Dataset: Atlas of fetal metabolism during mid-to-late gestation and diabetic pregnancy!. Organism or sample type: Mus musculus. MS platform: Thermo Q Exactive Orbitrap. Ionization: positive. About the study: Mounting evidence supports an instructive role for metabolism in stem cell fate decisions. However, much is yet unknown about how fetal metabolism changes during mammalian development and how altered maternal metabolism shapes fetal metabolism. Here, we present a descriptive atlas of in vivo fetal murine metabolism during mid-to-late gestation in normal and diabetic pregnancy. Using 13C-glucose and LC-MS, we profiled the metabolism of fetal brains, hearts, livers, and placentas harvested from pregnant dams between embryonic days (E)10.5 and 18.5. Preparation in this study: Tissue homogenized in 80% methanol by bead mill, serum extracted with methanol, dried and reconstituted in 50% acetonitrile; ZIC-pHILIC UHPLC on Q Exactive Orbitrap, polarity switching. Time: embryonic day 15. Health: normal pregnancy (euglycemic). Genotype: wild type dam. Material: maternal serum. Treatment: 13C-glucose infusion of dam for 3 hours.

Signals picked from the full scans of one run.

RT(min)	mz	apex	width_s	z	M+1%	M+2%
13.25	262.943	8.0e3	67	-	-	-
13.25	434.037	7.2e3	52	-	-	-
13.30	216.019	2.4e4	122	-	-	-
13.30	322.909	2.3e4	175	-	-	-
13.30	217.022	1.5e4	119	-	-	-
13.30	302.916	8.8e3	105	-	-	-
13.30	184.966	6.4e3	14	-	-	-
13.30	117.139	6.3e3	200	-	-	-
13.30	147.093	6.2e3	28	-	-	-
13.36	112.076	5.5e3	46	-	-	-
13.36	258.979	4.8e3	25	-	-	-
13.42	198.148	5.4e3	81	-	-	-
13.42	241.085	4.8e3	21	-	-	-
13.42	174.149	4.6e3	18	-	-	-
13.48	212.012	4.3e4	31	-	-	-
13.48	396.914	2.5e4	151	-	-	-
13.48	402.874	9.6e3	123	-	-	-
13.48	117.102	7.3e3	193	-	-	-
13.48	171.053	6.6e3	18	-	-	-
13.48	390.963	6.4e3	77	-	-	-
13.48	126.053	5.7e3	21	-	-	-
13.48	104.082	5.7e3	14	-	-	-
13.48	180.101	5.7e3	172	-	-	-
13.54	400.886	2.4e4	168	1	19	-
13.54	416.026	6.4e3	49	-	-	-
13.60	188.091	5.2e3	18	-	-	-
13.66	215.016	9.7e4	130	-	-	-
13.66	187.096	5.8e3	39	-	-	-
13.72	176.961	1.3e4	158	-	-	-
13.72	230.990	1.2e4	98	-	-	-
13.72	148.060	1.0e4	227	-	-	-
13.78	171.088	6.8e3	81	-	-	-
13.78	196.117	5.7e3	21	-	-	-
13.78	150.120	5.6e3	32	-	-	-
13.78	136.105	5.4e3	95	-	-	-
13.78	330.072	4.8e3	42	-	-	-
13.84	257.932	3.8e5	21	-	-	-
13.84	262.887	1.3e5	21	-	-	-
13.84	274.958	1.2e5	21	-	-	-
13.84	279.914	7.4e4	21	-	-	-
